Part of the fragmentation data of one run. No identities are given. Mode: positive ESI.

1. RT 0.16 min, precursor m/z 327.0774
Peak, Ion m/z, Rel. Int.
1, 98.984, 45
2, 152.059, 3
3, 174.992, 21
4, 220.891, 16
5, 250.998, 32
6, 251.019, 8
7, 327.078, 100

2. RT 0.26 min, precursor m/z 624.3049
Peak, Ion m/z, Rel. Int.
1, 73.026, 23
2, 87.041, 17
3, 89.056, 59
4, 124.075, 24
5, 133.080, 100
6, 146.087, 20
7, 155.091, 16
8, 168.099, 13
9, 177.104, 86
10, 199.116, 19
11, 221.128, 48
12, 243.141, 15
13, 265.152, 22
14, 309.179, 14
15, 353.203, 13
16, 622.548, 23
17, 622.638, 20
18, 622.728, 14

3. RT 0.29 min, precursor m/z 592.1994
Peak, Ion m/z, Rel. Int.
1, 73.027, 26
2, 87.042, 17
3, 89.056, 67
4, 102.063, 18
5, 124.074, 25
6, 133.079, 100
7, 146.086, 17
8, 177.104, 83
9, 199.116, 16
10, 221.128, 39
11, 243.140, 16
12, 265.153, 19
13, 309.175, 13
14, 397.227, 14
15, 459.261, 16
16, 575.263, 14
17, 590.514, 16
18, 590.670, 16

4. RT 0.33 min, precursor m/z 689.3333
Peak, Ion m/z, Rel. Int.
1, 73.031, 15
2, 87.043, 14
3, 89.061, 69
4, 124.083, 18
5, 131.068, 15
6, 133.087, 100
7, 134.092, 14
8, 155.097, 15
9, 177.111, 81
10, 199.128, 13
11, 221.139, 49
12, 243.152, 26
13, 265.168, 17
14, 547.322, 13
15, 680.410, 21
16, 680.892, 12
17, 687.425, 28
18, 689.335, 45

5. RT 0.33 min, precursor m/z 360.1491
Peak, Ion m/z, Rel. Int.
1, 69.032, 13
2, 85.026, 44
3, 97.025, 18
4, 99.040, 5
5, 109.024, 4
6, 115.034, 6
7, 127.033, 96
8, 145.043, 100
9, 163.053, 73
10, 180.078, 15
11, 198.089, 9
12, 259.070, 14
13, 271.068, 4
14, 277.080, 4
15, 289.078, 21
16, 307.088, 9
17, 325.099, 52
18, 343.108, 18

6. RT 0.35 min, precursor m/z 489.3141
Peak, Ion m/z, Rel. Int.
1, 89.061, 11
2, 112.895, 15
3, 133.086, 15
4, 136.942, 8
5, 177.112, 17
6, 199.125, 4
7, 221.141, 6
8, 265.159, 5
9, 292.877, 22
10, 308.845, 9
11, 390.857, 6
12, 391.146, 4
13, 440.179, 4
14, 472.290, 22
15, 480.801, 72
16, 481.298, 4
17, 487.753, 5
18, 489.315, 100

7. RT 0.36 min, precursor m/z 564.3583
Peak, Ion m/z, Rel. Int.
1, 89.061, 3
2, 133.086, 9
3, 177.111, 4
4, 221.136, 2
5, 265.163, 2
6, 286.800, 1
7, 309.188, 1
8, 353.214, 2
9, 397.241, 1
10, 465.779, 2
11, 466.217, 8
12, 466.718, 2
13, 466.784, 4
14, 503.299, 1
15, 504.029, 2
16, 547.333, 45
17, 564.357, 100

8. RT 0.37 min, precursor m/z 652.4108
Peak, Ion m/z, Rel. Int.
1, 89.061, 2
2, 112.897, 1
3, 133.086, 5
4, 177.113, 3
5, 221.136, 1
6, 265.161, 1
7, 308.850, 1
8, 309.187, 1
9, 554.271, 13
10, 554.697, 3
11, 591.352, 1
12, 591.940, 1
13, 592.934, 1
14, 613.255, 1
15, 617.361, 1
16, 635.385, 26
17, 650.317, 1
18, 652.410, 100

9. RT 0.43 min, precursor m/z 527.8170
Peak, Ion m/z, Rel. Int.
1, 89.060, 5
2, 133.085, 10
3, 177.111, 6
4, 240.116, 4
5, 259.211, 3
6, 262.129, 3
7, 306.159, 3
8, 321.133, 9
9, 334.188, 3
10, 353.215, 4
11, 365.157, 14
12, 409.181, 12
13, 453.207, 14
14, 497.237, 22
15, 511.230, 3
16, 519.302, 37
17, 519.809, 4
18, 527.817, 100

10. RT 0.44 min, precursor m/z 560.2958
Peak, Ion m/z, Rel. Int.
1, 117.018, 1
2, 121.063, 1
3, 165.088, 1
4, 205.067, 1
5, 233.189, 1
6, 249.094, 1
7, 277.213, 1
8, 431.191, 2
9, 511.242, 1
10, 543.324, 1
11, 558.520, 1
12, 560.296, 100

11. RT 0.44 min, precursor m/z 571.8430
Peak, Ion m/z, Rel. Int.
1, 89.062, 3
2, 133.085, 5
3, 177.110, 3
4, 218.101, 2
5, 240.115, 2
6, 262.129, 2
7, 309.193, 3
8, 353.223, 3
9, 365.161, 5
10, 397.247, 3
11, 409.185, 5
12, 453.205, 6
13, 497.238, 6
14, 541.263, 11
15, 555.258, 3
16, 563.328, 18
17, 563.830, 3
18, 571.843, 100

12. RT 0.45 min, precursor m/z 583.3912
Peak, Ion m/z, Rel. Int.
1, 89.060, 6
2, 133.086, 9
3, 177.111, 7
4, 221.138, 5
5, 259.201, 2
6, 265.166, 3
7, 327.202, 3
8, 353.214, 3
9, 371.234, 4
10, 388.253, 6
11, 485.216, 20
12, 503.315, 2
13, 520.327, 2
14, 547.338, 3
15, 564.358, 3
16, 566.367, 2
17, 574.880, 28
18, 583.392, 100

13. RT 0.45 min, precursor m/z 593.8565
Peak, Ion m/z, Rel. Int.
1, 89.058, 2
2, 133.087, 6
3, 177.112, 4
4, 262.129, 3
5, 309.187, 3
6, 365.154, 4
7, 397.246, 2
8, 409.175, 3
9, 453.217, 6
10, 497.239, 9
11, 541.263, 16
12, 555.263, 5
13, 585.276, 4
14, 585.298, 8
15, 585.340, 20
16, 585.849, 2
17, 586.309, 2
18, 593.858, 100

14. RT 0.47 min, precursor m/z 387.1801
Peak, Ion m/z, Rel. Int.
1, 77.041, 4
2, 79.055, 4
3, 93.072, 2
4, 103.052, 5
5, 105.071, 100
6, 119.051, 5
7, 121.065, 8
8, 127.041, 2
9, 139.021, 5
10, 178.081, 2
11, 193.098, 4
12, 263.099, 2
13, 286.080, 2
14, 350.050, 4
15, 369.171, 5
16, 387.184, 89

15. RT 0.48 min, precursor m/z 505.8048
Peak, Ion m/z, Rel. Int.
1, 89.062, 4
2, 133.086, 10
3, 177.114, 6
4, 277.108, 6
5, 284.142, 5
6, 321.130, 14
7, 334.197, 4
8, 356.208, 4
9, 365.161, 7
10, 378.219, 4
11, 397.251, 5
12, 409.185, 7
13, 441.224, 7
14, 453.213, 16
15, 497.236, 23
16, 497.291, 50
17, 497.798, 6
18, 505.807, 100

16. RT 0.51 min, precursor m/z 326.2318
Peak, Ion m/z, Rel. Int.
1, 57.074, 15
2, 103.040, 12
3, 113.134, 5
4, 121.066, 10
5, 133.067, 5
6, 151.077, 23
7, 197.082, 100
8, 309.208, 20
9, 326.236, 69

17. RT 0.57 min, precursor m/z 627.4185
Peak, Ion m/z, Rel. Int.
1, 89.061, 5
2, 133.086, 9
3, 177.111, 7
4, 221.137, 4
5, 277.218, 2
6, 371.229, 3
7, 415.254, 3
8, 432.281, 2
9, 459.278, 3
10, 476.306, 2
11, 503.308, 2
12, 564.357, 3
13, 591.358, 3
14, 608.385, 4
15, 610.388, 3
16, 618.905, 23
17, 619.407, 3
18, 627.419, 100

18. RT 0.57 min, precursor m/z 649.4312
Peak, Ion m/z, Rel. Int.
1, 89.061, 3
2, 133.086, 7
3, 175.096, 1
4, 177.112, 5
5, 221.139, 3
6, 265.163, 1
7, 277.218, 2
8, 353.223, 1
9, 415.257, 2
10, 459.281, 2
11, 503.303, 2
12, 547.327, 1
13, 564.357, 2
14, 608.389, 2
15, 632.402, 2
16, 640.918, 14
17, 641.422, 2
18, 649.427, 100

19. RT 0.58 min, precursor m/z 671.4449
Peak, Ion m/z, Rel. Int.
1, 89.060, 4
2, 133.086, 10
3, 177.112, 6
4, 221.139, 4
5, 265.164, 2
6, 415.258, 2
7, 432.280, 2
8, 459.279, 3
9, 503.304, 2
10, 520.335, 2
11, 547.330, 3
12, 564.364, 2
13, 591.356, 2
14, 608.382, 3
15, 652.413, 3
16, 662.931, 18
17, 663.432, 3
18, 671.444, 100

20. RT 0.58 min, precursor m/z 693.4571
Peak, Ion m/z, Rel. Int.
1, 89.060, 2
2, 133.086, 5
3, 175.094, 1
4, 177.111, 3
5, 221.138, 2
6, 277.217, 2
7, 476.311, 1
8, 503.305, 1
9, 520.333, 2
10, 547.338, 2
11, 591.362, 2
12, 608.381, 1
13, 652.396, 2
14, 676.402, 3
15, 679.404, 1
16, 684.945, 8
17, 685.447, 1
18, 693.449, 100

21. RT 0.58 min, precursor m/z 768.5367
Peak, Ion m/z, Rel. Int.
1, 376.260, 100
2, 393.286, 45
3, 751.502, 13

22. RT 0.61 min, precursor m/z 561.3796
Peak, Ion m/z, Rel. Int.
1, 89.060, 6
2, 133.085, 12
3, 177.112, 8
4, 221.139, 4
5, 233.190, 2
6, 277.215, 3
7, 327.199, 2
8, 371.230, 2
9, 415.252, 4
10, 459.280, 3
11, 496.800, 5
12, 503.307, 3
13, 520.333, 3
14, 544.351, 4
15, 547.333, 4
16, 552.865, 38
17, 553.368, 2
18, 561.378, 100

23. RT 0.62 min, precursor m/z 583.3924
Peak, Ion m/z, Rel. Int.
1, 89.061, 8
2, 133.085, 14
3, 177.111, 9
4, 221.137, 5
5, 277.217, 3
6, 327.201, 3
7, 371.229, 3
8, 415.253, 3
9, 459.279, 3
10, 503.304, 4
11, 518.818, 5
12, 520.333, 3
13, 547.331, 3
14, 564.357, 4
15, 566.361, 3
16, 574.877, 36
17, 575.381, 3
18, 583.391, 100

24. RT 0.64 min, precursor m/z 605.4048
Peak, Ion m/z, Rel. Int.
1, 89.062, 5
2, 133.086, 10
3, 177.112, 7
4, 221.138, 4
5, 265.164, 2
6, 277.215, 2
7, 371.226, 3
8, 415.256, 3
9, 432.279, 2
10, 459.281, 2
11, 503.309, 2
12, 540.827, 2
13, 547.337, 3
14, 564.357, 3
15, 588.375, 3
16, 596.890, 25
17, 597.393, 2
18, 605.402, 100

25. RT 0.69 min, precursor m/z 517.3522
Peak, Ion m/z, Rel. Int.
1, 57.073, 5
2, 89.061, 12
3, 121.064, 7
4, 133.085, 21
5, 147.079, 4
6, 165.089, 5
7, 177.112, 14
8, 221.138, 7
9, 233.189, 8
10, 277.216, 13
11, 327.201, 4
12, 452.778, 19
13, 459.278, 4
14, 500.325, 6
15, 503.307, 4
16, 508.840, 65
17, 509.340, 6
18, 517.353, 100

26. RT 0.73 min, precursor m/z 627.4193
Peak, Ion m/z, Rel. Int.
1, 89.061, 4
2, 133.085, 8
3, 147.079, 2
4, 177.113, 5
5, 191.100, 2
6, 221.136, 4
7, 233.187, 2
8, 277.217, 3
9, 309.187, 2
10, 415.254, 2
11, 432.278, 1
12, 503.299, 2
13, 520.328, 2
14, 547.333, 3
15, 608.385, 3
16, 618.902, 18
17, 625.427, 2
18, 627.416, 100

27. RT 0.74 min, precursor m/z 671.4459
Peak, Ion m/z, Rel. Int.
1, 89.060, 3
2, 133.085, 8
3, 147.083, 2
4, 177.110, 5
5, 219.122, 1
6, 221.138, 3
7, 233.188, 3
8, 277.216, 6
9, 279.158, 2
10, 303.228, 2
11, 353.209, 2
12, 459.284, 2
13, 564.366, 1
14, 591.358, 1
15, 652.448, 2
16, 662.928, 8
17, 664.456, 1
18, 671.438, 100

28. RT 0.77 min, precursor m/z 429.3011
Peak, Ion m/z, Rel. Int.
1, 57.073, 23
2, 89.060, 16
3, 121.065, 22
4, 133.085, 21
5, 147.080, 6
6, 165.090, 15
7, 175.097, 5
8, 177.113, 14
9, 209.117, 7
10, 221.138, 6
11, 233.190, 15
12, 277.216, 18
13, 356.211, 8
14, 364.724, 33
15, 415.253, 5
16, 420.787, 89
17, 421.289, 5
18, 429.301, 100

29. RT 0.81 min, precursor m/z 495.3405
Peak, Ion m/z, Rel. Int.
1, 57.073, 7
2, 89.061, 10
3, 121.065, 10
4, 133.085, 17
5, 147.080, 4
6, 165.090, 8
7, 177.112, 10
8, 209.118, 3
9, 221.137, 5
10, 233.189, 10
11, 265.165, 3
12, 277.216, 15
13, 321.242, 3
14, 422.252, 4
15, 430.764, 30
16, 486.827, 63
17, 487.329, 5
18, 495.341, 100

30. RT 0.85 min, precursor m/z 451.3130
Peak, Ion m/z, Rel. Int.
1, 57.072, 18
2, 87.045, 3
3, 89.061, 16
4, 121.065, 19
5, 133.086, 20
6, 147.080, 6
7, 165.090, 12
8, 177.111, 15
9, 209.117, 6
10, 221.137, 6
11, 233.190, 15
12, 277.216, 19
13, 321.241, 4
14, 378.225, 9
15, 386.739, 39
16, 442.800, 85
17, 443.303, 6
18, 451.314, 100

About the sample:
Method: positive mode
Run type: pooled QC
Title: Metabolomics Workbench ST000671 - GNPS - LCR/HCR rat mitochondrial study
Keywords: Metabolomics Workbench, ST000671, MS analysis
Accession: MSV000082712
